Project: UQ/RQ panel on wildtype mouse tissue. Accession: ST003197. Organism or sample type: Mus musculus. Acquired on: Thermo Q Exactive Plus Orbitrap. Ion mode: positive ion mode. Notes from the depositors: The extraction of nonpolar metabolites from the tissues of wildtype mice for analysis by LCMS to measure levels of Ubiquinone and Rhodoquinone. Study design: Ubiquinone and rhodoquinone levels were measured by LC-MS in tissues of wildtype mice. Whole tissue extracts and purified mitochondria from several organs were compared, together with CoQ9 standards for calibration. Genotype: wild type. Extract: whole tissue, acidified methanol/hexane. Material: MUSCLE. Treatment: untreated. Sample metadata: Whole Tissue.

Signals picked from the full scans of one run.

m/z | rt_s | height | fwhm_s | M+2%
774.569 | 282 | 8.5e4 | 5 | -
773.573 | 282 | 7.9e4 | 6 | -
838.593 | 282 | 4.5e4 | 6 | -
662.444 | 282 | 4.4e4 | 7 | -
663.455 | 282 | 2.3e7 | 4 | 11
680.481 | 282 | 7.4e6 | 4 | 12
708.511 | 282 | 4.1e6 | 6 | 12
685.436 | 282 | 3.1e6 | 4 | 11
736.543 | 282 | 1.9e6 | 4 | 14
701.410 | 282 | 1.6e6 | 4 | 18
607.392 | 282 | 7.1e5 | 3 | 10
762.558 | 282 | 3.1e5 | 6 | 27
792.601 | 282 | 2.3e5 | 4 | 20
807.405 | 282 | 2.2e5 | 3 | -
732.940 | 282 | 2.2e5 | 2 | -
836.574 | 282 | 1.7e5 | 4 | -
975.773 | 282 | 1.6e5 | 5 | 32
663.220 | 282 | 1.5e5 | 4 | -
797.379 | 282 | 1.5e5 | 4 | -
806.407 | 282 | 1.4e5 | 3 | -
663.690 | 282 | 1.3e5 | 4 | -
683.499 | 282 | 1.3e5 | 3 | -
837.567 | 282 | 1.2e5 | 6 | -
766.380 | 282 | 1.1e5 | 3 | -
927.707 | 282 | 1.0e5 | 87 | -
798.372 | 282 | 1.0e5 | 3 | 36
916.704 | 282 | 8.8e4 | 4 | -
953.723 | 282 | 7.1e4 | 55 | -
796.376 | 282 | 7.1e4 | 3 | -
899.691 | 282 | 6.6e4 | 4 | -
758.455 | 282 | 6.4e4 | 26 | -
663.758 | 282 | 5.2e4 | 3 | -
809.388 | 282 | 5.0e4 | 3 | -
900.668 | 282 | 4.8e4 | 10 | -
752.952 | 282 | 4.8e4 | 2 | -
909.697 | 283 | 4.0e5 | 108 | -
911.713 | 283 | 3.7e5 | 109 | -
907.677 | 283 | 2.9e5 | 107 | -
935.712 | 283 | 2.8e5 | 105 | -
937.729 | 283 | 2.5e5 | 108 | -
883.680 | 283 | 2.5e5 | 108 | -
885.697 | 283 | 2.2e5 | 110 | 46
933.698 | 283 | 1.8e5 | 110 | -
892.697 | 283 | 1.7e5 | 8 | -
939.744 | 283 | 1.6e5 | 49 | 56
881.658 | 283 | 1.5e5 | 89 | -
905.659 | 283 | 1.3e5 | 46 | -
817.451 | 283 | 1.3e5 | 29 | -
931.682 | 283 | 1.2e5 | 90 | -
775.570 | 283 | 1.1e5 | 25 | 37
906.688 | 283 | 1.0e5 | 6 | -
951.691 | 283 | 1.0e5 | 70 | -
819.598 | 283 | 9.6e4 | 16 | -
863.625 | 283 | 9.0e4 | 35 | -
814.648 | 283 | 8.3e4 | 39 | -
791.544 | 283 | 7.4e4 | 46 | -
879.603 | 283 | 7.2e4 | 20 | -
649.440 | 283 | 7.1e4 | 17 | -
721.500 | 283 | 6.0e4 | 7 | -
815.662 | 283 | 5.7e4 | 9 | -
861.634 | 283 | 5.6e4 | 9 | -
812.687 | 283 | 5.5e4 | 6 | -
706.488 | 283 | 5.3e4 | 6 | -
707.480 | 283 | 5.0e4 | 11 | -
747.531 | 283 | 4.7e4 | 27 | 70
845.630 | 283 | 4.7e4 | 5 | -
961.728 | 283 | 4.4e4 | 19 | -
797.544 | 283 | 4.4e4 | 38 | -
913.724 | 283 | 2.0e5 | 116 | -
925.694 | 283 | 9.8e4 | 6 | -
835.564 | 283 | 8.4e4 | 25 | -
774.437 | 283 | 7.3e4 | 7 | -
903.659 | 283 | 5.6e4 | 6 | -
693.466 | 283 | 5.0e4 | 46 | -
615.623 | 284 | 1.2e5 | 38 | -
929.690 | 284 | 7.4e4 | 49 | -
947.693 | 284 | 5.9e4 | 39 | -
946.725 | 284 | 5.0e4 | 36 | -
657.510 | 285 | 6.2e4 | 36 | -
901.681 | 285 | 5.6e4 | 25 | -
843.695 | 285 | 4.7e4 | 15 | -
690.628 | 287 | 5.6e4 | 5 | -
906.657 | 288 | 6.8e4 | 52 | -
671.467 | 288 | 5.4e4 | 51 | -
793.568 | 288 | 4.7e4 | 11 | -
753.494 | 288 | 4.5e4 | 7 | -
628.606 | 288 | 8.9e4 | 46 | -
646.607 | 289 | 1.1e5 | 6 | -
949.688 | 290 | 1.2e5 | 6 | -
944.735 | 290 | 8.6e4 | 5 | -
601.518 | 290 | 5.8e4 | 18 | -
704.641 | 290 | 5.1e4 | 4 | -
685.390 | 291 | 3.5e5 | 58 | -
769.598 | 291 | 8.2e4 | 4 | -
770.612 | 291 | 6.2e4 | 4 | -
872.759 | 291 | 5.6e4 | 19 | -
916.691 | 291 | 5.0e4 | 10 | -
737.541 | 291 | 4.7e4 | 6 | -
785.569 | 291 | 7.1e4 | 7 | -
795.616 | 291 | 6.7e4 | 4 | -
790.669 | 291 | 5.6e4 | 2 | -
764.646 | 291 | 5.6e4 | 3 | -
967.683 | 291 | 4.5e4 | 21 | -
941.734 | 292 | 6.7e4 | 4 | -
811.576 | 292 | 5.8e4 | 6 | -
998.290 | 295 | 8.5e4 | 3 | -
602.586 | 295 | 6.2e4 | 6 | -
963.716 | 295 | 6.0e4 | 9 | -
799.578 | 295 | 5.6e4 | 21 | -
652.641 | 296 | 4.5e4 | 17 | -
679.474 | 296 | 4.5e4 | 5 | -
649.452 | 297 | 7.9e4 | 7 | -
799.566 | 297 | 5.1e4 | 4 | -
952.702 | 297 | 4.7e4 | 20 | -
647.464 | 298 | 2.1e5 | 4 | -
750.407 | 298 | 2.0e5 | 4 | 60
675.496 | 299 | 5.3e4 | 13 | -
731.409 | 299 | 4.7e4 | 29 | -
793.550 | 299 | 4.5e4 | 7 | -
610.186 | 299 | 2.3e6 | 4 | 45
631.115 | 299 | 3.1e5 | 4 | 51
879.602 | 299 | 5.7e4 | 6 | -
603.526 | 300 | 4.7e5 | 20 | 12
892.701 | 300 | 1.3e5 | 46 | -
813.609 | 300 | 7.6e4 | 12 | -
619.437 | 300 | 6.2e4 | 82 | -
839.666 | 300 | 6.2e4 | 28 | -
972.770 | 300 | 5.9e4 | 4 | -
814.634 | 300 | 5.6e4 | 14 | -
977.721 | 300 | 5.6e4 | 6 | 59
901.686 | 300 | 5.5e4 | 10 | -
605.411 | 300 | 5.4e4 | 33 | -
770.620 | 300 | 4.5e4 | 39 | -
610.626 | 301 | 2.7e5 | 18 | -
638.663 | 301 | 8.9e4 | 15 | 10
903.655 | 301 | 5.3e4 | 12 | -
771.624 | 302 | 6.3e4 | 6 | -
630.620 | 303 | 1.8e5 | 44 | -
648.632 | 303 | 1.3e5 | 5 | 15
798.651 | 304 | 4.9e4 | 4 | -
814.646 | 304 | 4.5e4 | 9 | -
796.661 | 304 | 5.9e4 | 5 | -
916.694 | 306 | 5.9e4 | 16 | -
947.690 | 306 | 5.8e4 | 18 | -
855.656 | 306 | 5.1e4 | 4 | -
604.607 | 306 | 5.1e4 | 9 | -
686.395 | 307 | 1.2e5 | 6 | -
903.649 | 307 | 5.5e4 | 4 | -
631.622 | 307 | 5.3e4 | 7 | -
843.692 | 307 | 4.7e4 | 13 | -
899.744 | 308 | 5.6e4 | 14 | -
839.673 | 309 | 7.5e4 | 23 | -
855.637 | 309 | 6.6e4 | 7 | -
601.531 | 309 | 5.4e4 | 7 | -
942.734 | 309 | 5.0e4 | 30 | -
677.475 | 309 | 5.0e4 | 9 | -
929.696 | 310 | 5.5e4 | 4 | -
862.768 | 310 | 4.6e4 | 20 | -
888.779 | 311 | 6.3e4 | 14 | -
916.719 | 314 | 5.3e4 | 12 | -
903.659 | 314 | 4.8e4 | 9 | -
932.667 | 314 | 4.4e4 | 4 | -
942.748 | 315 | 5.5e4 | 12 | -
840.691 | 315 | 5.3e4 | 50 | -
618.619 | 317 | 5.2e4 | 10 | -
944.727 | 317 | 4.4e4 | 24 | -
928.717 | 317 | 6.2e4 | 47 | -
855.629 | 317 | 5.5e4 | 12 | -
945.734 | 317 | 4.7e4 | 15 | -
785.575 | 317 | 4.5e4 | 28 | -
843.723 | 318 | 6.7e4 | 37 | -
801.619 | 318 | 6.2e4 | 130 | -
649.444 | 318 | 5.7e4 | 30 | -
731.546 | 318 | 5.6e4 | 102 | -
814.646 | 318 | 5.1e4 | 12 | -
864.764 | 318 | 4.7e4 | 15 | -
612.610 | 319 | 4.2e5 | 143 | -
614.625 | 319 | 3.7e5 | 143 | -
621.441 | 319 | 1.0e5 | 70 | -
925.712 | 319 | 8.9e4 | 14 | -
924.759 | 319 | 6.9e4 | 7 | -
863.621 | 319 | 6.5e4 | 18 | -
929.683 | 319 | 5.8e4 | 11 | -
903.648 | 319 | 5.5e4 | 7 | -
611.353 | 319 | 5.1e4 | 55 | -
774.449 | 319 | 5.0e4 | 3 | -
901.673 | 319 | 4.9e4 | 26 | -
600.611 | 319 | 4.6e4 | 101 | -
813.618 | 319 | 4.6e4 | 15 | -
833.439 | 319 | 4.5e4 | 58 | -
899.729 | 320 | 5.8e4 | 9 | -
879.602 | 320 | 5.3e4 | 15 | -
684.205 | 320 | 1.1e6 | 4 | 52
705.134 | 320 | 1.7e5 | 4 | 55
799.568 | 320 | 4.8e4 | 27 | -
615.575 | 321 | 5.6e5 | 13 | 9
631.557 | 322 | 9.9e4 | 12 | -
657.513 | 322 | 4.9e4 | 36 | -
793.616 | 322 | 1.2e5 | 4 | -
628.378 | 324 | 1.2e5 | 6 | 10
638.661 | 324 | 7.7e4 | 16 | -
862.766 | 326 | 6.3e4 | 10 | -
899.721 | 326 | 5.6e4 | 3 | -
916.789 | 326 | 4.7e4 | 7 | -
888.782 | 327 | 8.9e4 | 9 | -
940.736 | 327 | 8.1e4 | 4 | -
633.638 | 327 | 6.5e4 | 76 | -
890.783 | 327 | 6.3e4 | 14 | -
889.652 | 327 | 5.9e4 | 4 | -
634.646 | 327 | 4.5e4 | 17 | -
918.732 | 328 | 1.2e5 | 6 | -
699.603 | 328 | 8.2e4 | 5 | -
650.646 | 328 | 5.9e4 | 7 | 18
939.721 | 329 | 1.5e5 | 6 | -
925.700 | 329 | 9.5e4 | 9 | -
686.405 | 329 | 8.8e4 | 6 | -
887.693 | 329 | 7.6e4 | 7 | -
924.745 | 329 | 7.5e4 | 11 | -
949.711 | 329 | 7.4e4 | 3 | -
901.690 | 329 | 4.5e4 | 11 | -
965.698 | 330 | 1.0e5 | 6 | -
944.769 | 330 | 7.7e4 | 5 | -
863.613 | 330 | 7.0e4 | 7 | -
774.448 | 330 | 4.8e4 | 14 | -
952.701 | 334 | 4.7e4 | 38 | -
795.638 | 335 | 8.7e4 | 7 | -
796.656 | 335 | 6.8e4 | 4 | -
842.712 | 335 | 6.8e4 | 13 | -
882.677 | 335 | 6.4e4 | 6 | -
837.623 | 335 | 5.2e4 | 5 | -
812.655 | 335 | 4.9e4 | 6 | -
811.611 | 335 | 4.8e4 | 11 | -
863.636 | 335 | 9.1e4 | 12 | -
890.650 | 335 | 6.7e4 | 9 | -
873.701 | 335 | 6.1e4 | 5 | -
949.684 | 335 | 4.7e4 | 15 | -
785.592 | 335 | 4.6e4 | 10 | -
915.691 | 336 | 1.7e5 | 24 | -
889.669 | 336 | 1.3e5 | 24 | -
899.713 | 336 | 1.1e5 | 8 | -
916.675 | 336 | 1.0e5 | 22 | -
900.705 | 336 | 6.3e4 | 20 | -
888.771 | 336 | 5.1e4 | 15 | -
929.685 | 339 | 5.6e4 | 26 | -
615.613 | 339 | 8.3e4 | 6 | -
686.406 | 340 | 9.4e4 | 37 | -
628.606 | 340 | 7.0e4 | 62 | -
967.696 | 340 | 6.0e4 | 18 | -
890.664 | 340 | 4.7e4 | 8 | -
675.504 | 340 | 4.4e4 | 20 | -
887.704 | 341 | 8.5e4 | 39 | -
605.412 | 341 | 4.6e4 | 8 | -
939.742 | 342 | 1.3e5 | 56 | -
615.622 | 342 | 1.2e5 | 23 | -
924.756 | 342 | 7.0e4 | 9 | -
879.604 | 342 | 4.8e4 | 22 | -
677.477 | 342 | 4.6e4 | 41 | -
923.773 | 343 | 1.5e5 | 12 | -
914.731 | 343 | 9.6e4 | 59 | -
926.714 | 343 | 6.2e4 | 10 | -
903.646 | 343 | 5.5e4 | 15 | -
722.504 | 343 | 4.7e4 | 206 | -
890.789 | 345 | 5.8e4 | 11 | -
855.648 | 346 | 5.6e4 | 33 | -
686.394 | 347 | 9.7e4 | 6 | -
665.455 | 347 | 7.4e4 | 6 | -
906.656 | 347 | 5.8e4 | 29 | -
814.636 | 347 | 4.6e4 | 3 | -
899.718 | 349 | 1.0e5 | 15 | -
947.806 | 349 | 7.7e4 | 6 | -
785.580 | 349 | 4.8e4 | 16 | -
967.714 | 349 | 1.8e5 | 6 | 41
946.791 | 349 | 1.1e5 | 6 | -
951.729 | 349 | 1.1e5 | 6 | 67
799.575 | 349 | 4.9e4 | 21 | -
941.703 | 350 | 2.6e5 | 8 | -
920.741 | 350 | 2.0e5 | 41 | -
925.723 | 350 | 1.7e5 | 9 | -
649.434 | 350 | 5.0e4 | 5 | -
601.517 | 351 | 6.7e4 | 64 | -
944.708 | 351 | 5.6e4 | 17 | -
879.600 | 351 | 4.7e4 | 7 | -
615.590 | 352 | 8.1e4 | 5 | -
865.676 | 355 | 2.3e5 | 11 | -
870.749 | 355 | 2.1e5 | 10 | -
875.713 | 355 | 1.8e5 | 9 | -
849.703 | 355 | 1.2e5 | 7 | -
844.746 | 355 | 9.9e4 | 9 | -
823.689 | 355 | 7.1e4 | 7 | 38
899.753 | 355 | 6.2e4 | 14 | -
845.761 | 355 | 5.2e4 | 7 | -
605.407 | 355 | 4.7e4 | 62 | -
917.703 | 356 | 4.0e5 | 10 | -
896.746 | 356 | 3.1e5 | 29 | -
901.727 | 356 | 2.1e5 | 7 | -
839.663 | 356 | 1.1e5 | 11 | -
941.732 | 356 | 7.2e4 | 31 | -
813.631 | 356 | 6.5e4 | 9 | -
949.669 | 356 | 6.1e4 | 15 | -
855.633 | 356 | 5.4e4 | 5 | -
673.491 | 356 | 5.2e4 | 42 | -
926.693 | 357 | 5.2e4 | 5 | -
949.684 | 357 | 4.7e4 | 10 | -
879.744 | 357 | 4.8e4 | 10 | -
891.689 | 358 | 4.2e5 | 12 | -
951.687 | 358 | 7.2e4 | 32 | -
929.700 | 358 | 6.1e4 | 28 | -
814.646 | 358 | 6.1e4 | 10 | 34
877.733 | 358 | 5.7e4 | 7 | -
649.441 | 358 | 5.1e4 | 7 | -
779.153 | 359 | 9.9e4 | 6 | -
758.224 | 360 | 7.5e5 | 7 | 59
923.781 | 360 | 1.3e5 | 23 | -
773.432 | 360 | 1.0e5 | 6 | -
924.759 | 360 | 8.2e4 | 20 | -
781.153 | 360 | 7.2e4 | 6 | -
925.713 | 360 | 7.1e4 | 18 | -
785.576 | 360 | 4.6e4 | 10 | -
947.696 | 360 | 4.5e4 | 14 | -
906.660 | 368 | 5.5e4 | 39 | -
855.645 | 368 | 5.0e4 | 11 | -
879.649 | 368 | 4.9e4 | 9 | -
641.591 | 370 | 5.9e4 | 28 | -
640.589 | 372 | 1.3e5 | 34 | -
611.594 | 373 | 5.7e4 | 90 | -
969.731 | 375 | 9.7e4 | 9 | 50
943.717 | 376 | 1.9e5 | 9 | -
922.769 | 376 | 1.4e5 | 15 | -
927.740 | 376 | 1.1e5 | 4 | 42
953.750 | 376 | 6.9e4 | 4 | 49
924.789 | 378 | 6.8e4 | 5 | -
903.749 | 381 | 2.8e5 | 7 | -
899.805 | 381 | 1.3e5 | 7 | -
601.528 | 381 | 1.0e5 | 10 | -
893.707 | 381 | 7.3e5 | 10 | -
919.720 | 381 | 5.8e5 | 9 | -
867.694 | 381 | 3.8e5 | 11 | -
898.787 | 381 | 2.3e5 | 9 | -
923.750 | 381 | 1.1e5 | 21 | -
773.431 | 381 | 8.5e4 | 12 | -
924.769 | 381 | 6.7e4 | 10 | -
665.462 | 381 | 6.6e4 | 132 | -
887.703 | 381 | 6.4e4 | 22 | -
817.472 | 381 | 5.8e4 | 35 | -
649.442 | 381 | 5.2e4 | 37 | -
858.669 | 381 | 5.1e4 | 36 | -
926.692 | 381 | 5.0e4 | 18 | -
650.433 | 381 | 4.9e4 | 12 | -
949.684 | 381 | 4.8e4 | 31 | -
872.774 | 382 | 2.4e5 | 10 | -
686.407 | 382 | 6.7e4 | 57 | -
801.610 | 382 | 5.7e4 | 10 | -
839.677 | 382 | 4.4e4 | 10 | -
877.731 | 383 | 3.6e5 | 9 | -
846.760 | 383 | 1.2e5 | 7 | -
879.761 | 383 | 8.3e4 | 6 | -
853.739 | 383 | 5.8e4 | 5 | -
851.719 | 383 | 1.9e5 | 7 | -
825.709 | 384 | 7.7e4 | 8 | -
841.680 | 385 | 1.3e5 | 9 | -
615.591 | 391 | 5.4e4 | 6 | -
945.729 | 392 | 9.4e4 | 31 | 48
924.801 | 392 | 7.0e4 | 9 | -
929.761 | 394 | 5.8e4 | 10 | -
855.652 | 395 | 4.8e4 | 3 | -
668.621 | 398 | 2.1e5 | 35 | -
638.609 | 399 | 1.6e5 | 29 | -
865.687 | 399 | 9.2e4 | 120 | -
855.664 | 399 | 5.6e4 | 7 | -
881.666 | 399 | 1.3e5 | 10 | -
879.623 | 399 | 8.5e4 | 14 | -
905.654 | 399 | 7.5e4 | 15 | -
667.645 | 401 | 4.5e4 | 27 | -
666.642 | 403 | 9.7e4 | 28 | -
882.664 | 403 | 6.3e4 | 10 | -
696.652 | 404 | 2.0e5 | 24 | 13
773.429 | 405 | 5.9e4 | 68 | -
879.622 | 408 | 5.9e4 | 4 | -
905.770 | 410 | 3.2e5 | 7 | -
947.744 | 410 | 5.8e4 | 4 | -
900.811 | 410 | 1.9e5 | 7 | -
921.737 | 411 | 5.2e5 | 11 | -
923.756 | 411 | 1.9e5 | 18 | -
940.746 | 411 | 6.6e4 | 107 | -
677.471 | 411 | 4.6e4 | 14 | -
601.527 | 412 | 8.7e4 | 11 | -
895.722 | 412 | 6.8e5 | 12 | -
879.757 | 412 | 3.8e5 | 9 | -
874.790 | 412 | 2.2e5 | 9 | 21
907.688 | 412 | 1.3e5 | 9 | -
927.706 | 412 | 5.9e4 | 93 | -
947.734 | 412 | 5.8e4 | 21 | -
881.744 | 413 | 7.7e4 | 7 | -
832.242 | 416 | 3.5e5 | 9 | -
833.243 | 416 | 3.0e5 | 8 | -
834.242 | 416 | 2.6e5 | 8 | 26
853.734 | 416 | 2.5e5 | 9 | 16
848.774 | 416 | 1.2e5 | 9 | -
827.728 | 417 | 5.6e4 | 4 | -
869.708 | 418 | 3.8e5 | 12 | -
